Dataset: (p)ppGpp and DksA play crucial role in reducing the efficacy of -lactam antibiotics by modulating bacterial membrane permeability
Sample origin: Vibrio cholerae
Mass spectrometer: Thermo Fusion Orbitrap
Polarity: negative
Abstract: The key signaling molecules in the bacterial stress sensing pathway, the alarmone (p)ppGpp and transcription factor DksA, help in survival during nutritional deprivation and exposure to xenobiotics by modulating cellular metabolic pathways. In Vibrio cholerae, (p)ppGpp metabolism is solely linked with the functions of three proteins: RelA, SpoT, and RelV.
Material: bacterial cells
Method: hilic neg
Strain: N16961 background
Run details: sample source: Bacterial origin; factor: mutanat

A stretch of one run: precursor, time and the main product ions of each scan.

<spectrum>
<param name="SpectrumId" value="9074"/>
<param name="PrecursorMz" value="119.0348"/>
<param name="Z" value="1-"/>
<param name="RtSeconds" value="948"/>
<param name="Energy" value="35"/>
<peak_mz>59.014</peak_mz>
<abundance>100.00</abundance>
</spectrum>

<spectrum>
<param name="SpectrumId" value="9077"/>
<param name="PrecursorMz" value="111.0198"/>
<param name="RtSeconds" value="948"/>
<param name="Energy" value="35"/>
<peak_mz>111.019 55.685 53.298 56.961 98.823 72.524 53.210</peak_mz>
<abundance>100.00 33.69 33.37 32.47 32.32 31.59 28.39</abundance>
</spectrum>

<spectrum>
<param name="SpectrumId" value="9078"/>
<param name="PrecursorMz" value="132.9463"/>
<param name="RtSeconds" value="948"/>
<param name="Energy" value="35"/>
<peak_mz>59.013 111.341 65.519 52.782 121.910 60.428 118.249 64.297 67.021 58.804</peak_mz>
<abundance>100.00 14.79 14.77 13.72 13.35 13.28 13.17 13.12 12.51 11.82</abundance>
</spectrum>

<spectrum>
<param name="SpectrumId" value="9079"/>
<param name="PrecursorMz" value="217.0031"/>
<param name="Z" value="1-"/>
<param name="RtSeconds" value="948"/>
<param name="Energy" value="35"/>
<peak_mz>59.014 173.554 174.992 72.573 73.759 96.389 55.683 63.623 174.494 197.147</peak_mz>
<abundance>100.00 20.50 20.50 6.51 6.14 5.86 5.79 5.29 5.26 5.16</abundance>
</spectrum>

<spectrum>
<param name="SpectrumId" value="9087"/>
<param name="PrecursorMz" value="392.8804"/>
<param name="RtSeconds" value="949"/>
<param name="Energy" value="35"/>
<peak_mz>59.013 305.278 351.252 91.999 138.154 374.429</peak_mz>
<abundance>100.00 24.58 24.17 24.06 22.50 21.44</abundance>
</spectrum>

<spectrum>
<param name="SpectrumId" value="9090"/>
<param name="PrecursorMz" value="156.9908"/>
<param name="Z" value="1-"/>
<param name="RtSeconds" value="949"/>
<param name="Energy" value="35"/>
<peak_mz>59.014</peak_mz>
<abundance>100.00</abundance>
</spectrum>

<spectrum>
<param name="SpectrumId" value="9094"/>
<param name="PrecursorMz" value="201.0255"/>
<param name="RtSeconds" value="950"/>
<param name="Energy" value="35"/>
<peak_mz>59.014 173.555 85.793 55.965 125.503 129.247 71.700 175.555</peak_mz>
<abundance>100.00 17.86 11.44 10.98 10.44 10.38 10.35 9.71</abundance>
</spectrum>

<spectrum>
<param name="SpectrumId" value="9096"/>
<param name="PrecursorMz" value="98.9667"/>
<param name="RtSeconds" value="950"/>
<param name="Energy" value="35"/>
<peak_mz>60.993 94.989 63.030 70.899</peak_mz>
<abundance>100.00 31.69 27.42 26.71</abundance>
</spectrum>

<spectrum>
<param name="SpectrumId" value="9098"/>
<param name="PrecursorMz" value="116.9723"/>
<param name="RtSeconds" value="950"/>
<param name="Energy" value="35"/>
<peak_mz>59.013 61.746 71.863 81.448 74.001 111.044 55.567 64.568 83.446</peak_mz>
<abundance>100.00 34.50 34.40 33.08 32.81 30.69 29.54 29.27 28.81</abundance>
</spectrum>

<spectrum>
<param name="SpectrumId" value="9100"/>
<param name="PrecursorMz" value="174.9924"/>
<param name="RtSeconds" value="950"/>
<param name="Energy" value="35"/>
<peak_mz>59.014 140.131 132.981 112.945</peak_mz>
<abundance>100.00 16.10 15.97 14.70</abundance>
</spectrum>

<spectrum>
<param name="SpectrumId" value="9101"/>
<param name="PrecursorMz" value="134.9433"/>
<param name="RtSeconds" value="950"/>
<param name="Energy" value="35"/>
<peak_mz>59.013 122.199 51.337 73.752 50.617 68.840 59.687 88.881 81.596 130.662</peak_mz>
<abundance>100.00 62.07 58.56 55.75 52.90 52.51 51.21 51.08 49.44 48.70</abundance>
</spectrum>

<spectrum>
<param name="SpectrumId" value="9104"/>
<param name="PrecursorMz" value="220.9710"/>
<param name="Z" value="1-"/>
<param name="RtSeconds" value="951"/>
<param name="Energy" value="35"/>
<peak_mz>59.013 205.123 58.057 181.908</peak_mz>
<abundance>100.00 57.99 43.16 42.57</abundance>
</spectrum>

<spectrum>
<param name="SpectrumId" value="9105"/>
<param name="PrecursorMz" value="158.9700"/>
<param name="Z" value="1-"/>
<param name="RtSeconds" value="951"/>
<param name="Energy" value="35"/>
<peak_mz>59.014 61.018</peak_mz>
<abundance>100.00 5.98</abundance>
</spectrum>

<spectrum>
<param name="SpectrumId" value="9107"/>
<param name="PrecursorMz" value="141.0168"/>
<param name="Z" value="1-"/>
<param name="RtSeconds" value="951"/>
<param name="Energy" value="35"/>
<peak_mz>59.014</peak_mz>
<abundance>100.00</abundance>
</spectrum>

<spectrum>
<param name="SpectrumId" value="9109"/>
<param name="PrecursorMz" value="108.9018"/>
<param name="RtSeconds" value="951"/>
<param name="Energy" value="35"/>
<peak_mz>55.233 93.541 60.175 73.928 61.648</peak_mz>
<abundance>100.00 99.56 94.63 91.36 90.43</abundance>
</spectrum>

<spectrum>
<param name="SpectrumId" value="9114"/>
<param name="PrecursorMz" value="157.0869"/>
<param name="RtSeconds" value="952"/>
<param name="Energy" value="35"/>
<peak_mz>59.014</peak_mz>
<abundance>100.00</abundance>
</spectrum>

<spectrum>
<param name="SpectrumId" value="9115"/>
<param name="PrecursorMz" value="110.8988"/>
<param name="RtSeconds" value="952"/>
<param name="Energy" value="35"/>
<peak_mz>84.329 84.332 53.245 80.176 51.779 51.506 84.363</peak_mz>
<abundance>100.00 89.51 81.66 76.87 76.23 75.73 74.38</abundance>
</spectrum>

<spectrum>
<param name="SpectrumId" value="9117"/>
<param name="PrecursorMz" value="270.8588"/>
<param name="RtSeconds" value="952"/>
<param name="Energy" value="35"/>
<peak_mz>59.013 71.989 214.929 107.101 71.994 62.092</peak_mz>
<abundance>100.00 71.39 56.79 55.27 54.79 53.96</abundance>
</spectrum>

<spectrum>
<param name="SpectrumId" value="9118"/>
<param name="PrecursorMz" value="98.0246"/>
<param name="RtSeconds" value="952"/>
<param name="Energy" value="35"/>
<peak_mz>78.958 61.460 67.293 84.272 71.185 58.096 75.916 75.143</peak_mz>
<abundance>100.00 76.17 72.31 72.07 71.58 71.34 68.65 63.77</abundance>
</spectrum>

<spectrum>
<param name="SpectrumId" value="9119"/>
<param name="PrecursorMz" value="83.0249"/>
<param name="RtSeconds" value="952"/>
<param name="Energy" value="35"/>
<peak_mz>83.024 68.001 73.617</peak_mz>
<abundance>100.00 89.26 78.86</abundance>
</spectrum>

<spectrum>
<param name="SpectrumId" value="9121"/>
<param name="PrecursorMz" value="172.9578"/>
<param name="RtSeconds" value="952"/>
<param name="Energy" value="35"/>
<peak_mz>154.947 65.990 69.102 77.057 70.901</peak_mz>
<abundance>100.00 41.70 39.31 38.67 34.62</abundance>
</spectrum>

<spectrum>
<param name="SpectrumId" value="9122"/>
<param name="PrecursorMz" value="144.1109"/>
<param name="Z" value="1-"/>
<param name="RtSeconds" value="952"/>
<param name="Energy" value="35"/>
<peak_mz>87.047 89.071 114.487 94.595 60.017 120.452 66.810</peak_mz>
<abundance>100.00 82.86 80.18 76.56 76.12 74.90 71.44</abundance>
</spectrum>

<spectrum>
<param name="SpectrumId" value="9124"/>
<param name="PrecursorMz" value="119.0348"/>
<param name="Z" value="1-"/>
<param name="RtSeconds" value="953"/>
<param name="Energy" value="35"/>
<peak_mz>59.014</peak_mz>
<abundance>100.00</abundance>
</spectrum>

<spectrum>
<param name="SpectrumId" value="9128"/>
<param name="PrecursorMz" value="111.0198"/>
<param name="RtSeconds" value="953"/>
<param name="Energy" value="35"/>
<peak_mz>111.019 72.528 53.214 72.392 70.697 107.216 56.789 66.034 56.477 53.693 55.857</peak_mz>
<abundance>100.00 30.81 30.00 29.52 29.32 29.25 26.88 25.76 25.27 24.91 22.25</abundance>
</spectrum>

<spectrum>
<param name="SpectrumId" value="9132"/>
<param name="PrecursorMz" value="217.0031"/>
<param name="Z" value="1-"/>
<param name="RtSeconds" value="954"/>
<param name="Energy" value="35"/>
<peak_mz>59.014 174.992 217.003 158.108 130.067</peak_mz>
<abundance>100.00 23.17 8.06 4.99 4.98</abundance>
</spectrum>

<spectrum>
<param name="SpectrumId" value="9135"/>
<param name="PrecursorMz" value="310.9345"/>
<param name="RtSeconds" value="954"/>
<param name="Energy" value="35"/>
<peak_mz>59.013 72.916 98.957 229.741</peak_mz>
<abundance>100.00 45.50 43.53 37.76</abundance>
</spectrum>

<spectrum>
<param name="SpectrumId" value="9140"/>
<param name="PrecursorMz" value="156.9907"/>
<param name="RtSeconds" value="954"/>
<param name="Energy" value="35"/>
<peak_mz>59.014</peak_mz>
<abundance>100.00</abundance>
</spectrum>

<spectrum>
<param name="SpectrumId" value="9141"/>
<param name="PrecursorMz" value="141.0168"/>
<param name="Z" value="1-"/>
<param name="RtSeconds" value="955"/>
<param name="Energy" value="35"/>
<peak_mz>59.014</peak_mz>
<abundance>100.00</abundance>
</spectrum>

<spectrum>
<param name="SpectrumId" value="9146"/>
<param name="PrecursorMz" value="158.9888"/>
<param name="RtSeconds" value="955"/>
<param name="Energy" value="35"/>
<peak_mz>59.014 61.018</peak_mz>
<abundance>100.00 5.99</abundance>
</spectrum>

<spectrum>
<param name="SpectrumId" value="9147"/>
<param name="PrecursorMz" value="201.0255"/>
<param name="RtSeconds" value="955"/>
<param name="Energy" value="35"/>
<peak_mz>59.014 71.904 167.911 90.005</peak_mz>
<abundance>100.00 10.47 10.03 8.83</abundance>
</spectrum>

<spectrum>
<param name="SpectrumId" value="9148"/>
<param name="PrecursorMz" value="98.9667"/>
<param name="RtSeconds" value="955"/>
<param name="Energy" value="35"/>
<peak_mz>60.993 59.013 69.584 88.326 75.347 81.539 88.882</peak_mz>
<abundance>100.00 40.28 27.20 26.90 24.58 23.05 20.56</abundance>
</spectrum>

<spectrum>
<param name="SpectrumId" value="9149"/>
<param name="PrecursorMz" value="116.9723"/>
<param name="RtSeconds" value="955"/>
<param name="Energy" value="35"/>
<peak_mz>59.013 73.029 114.067 74.046 72.106 102.083</peak_mz>
<abundance>100.00 51.12 51.03 48.90 45.65 44.09</abundance>
</spectrum>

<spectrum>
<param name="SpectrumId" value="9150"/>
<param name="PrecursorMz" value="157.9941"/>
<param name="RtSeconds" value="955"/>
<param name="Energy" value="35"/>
<peak_mz>59.014 60.017</peak_mz>
<abundance>100.00 30.79</abundance>
</spectrum>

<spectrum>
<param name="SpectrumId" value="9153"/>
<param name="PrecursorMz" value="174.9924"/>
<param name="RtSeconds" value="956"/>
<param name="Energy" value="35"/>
<peak_mz>59.013 76.993 53.456 131.294 53.495 138.192 112.681 59.579 54.740 51.334 96.115 81.666 67.851</peak_mz>
<abundance>100.00 25.29 25.20 24.72 24.60 24.27 24.26 24.23 23.88 22.97 22.68 22.53 22.20</abundance>
</spectrum>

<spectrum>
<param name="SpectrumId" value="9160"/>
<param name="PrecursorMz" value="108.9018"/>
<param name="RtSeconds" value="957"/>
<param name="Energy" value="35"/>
<peak_mz>76.413 94.674 73.708 51.371 53.273 59.812 76.209 103.913 51.624 51.012 75.462 55.568 52.783 100.899 53.821</peak_mz>
<abundance>100.00 97.07 96.48 93.75 90.53 88.38 88.38 87.99 87.35 82.23 81.49 81.25 80.66 80.13 79.74</abundance>
</spectrum>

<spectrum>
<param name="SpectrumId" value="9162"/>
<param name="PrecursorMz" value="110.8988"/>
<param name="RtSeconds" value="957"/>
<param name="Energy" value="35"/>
<peak_mz>67.300 66.941 83.791 61.784 102.672</peak_mz>
<abundance>100.00 98.37 97.60 90.91 89.54</abundance>
</spectrum>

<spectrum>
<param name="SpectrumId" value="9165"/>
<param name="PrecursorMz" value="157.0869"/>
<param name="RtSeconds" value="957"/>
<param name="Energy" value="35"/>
<peak_mz>59.014</peak_mz>
<abundance>100.00</abundance>
</spectrum>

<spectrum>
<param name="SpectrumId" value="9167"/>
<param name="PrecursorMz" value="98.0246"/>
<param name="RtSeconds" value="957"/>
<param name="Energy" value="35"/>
<peak_mz>58.320 56.593 70.272 56.993 58.094</peak_mz>
<abundance>100.00 99.71 98.54 93.60 91.60</abundance>
</spectrum>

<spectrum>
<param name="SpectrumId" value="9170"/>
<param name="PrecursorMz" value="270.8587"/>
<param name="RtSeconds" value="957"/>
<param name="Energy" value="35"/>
<peak_mz>125.993 75.631 102.014 234.455 60.724 94.294 152.049 150.391</peak_mz>
<abundance>100.00 98.83 94.24 93.16 92.09 92.09 84.72 81.40</abundance>
</spectrum>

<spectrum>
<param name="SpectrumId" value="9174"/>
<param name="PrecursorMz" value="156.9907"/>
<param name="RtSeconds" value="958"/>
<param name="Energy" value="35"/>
<peak_mz>59.014</peak_mz>
<abundance>100.00</abundance>
</spectrum>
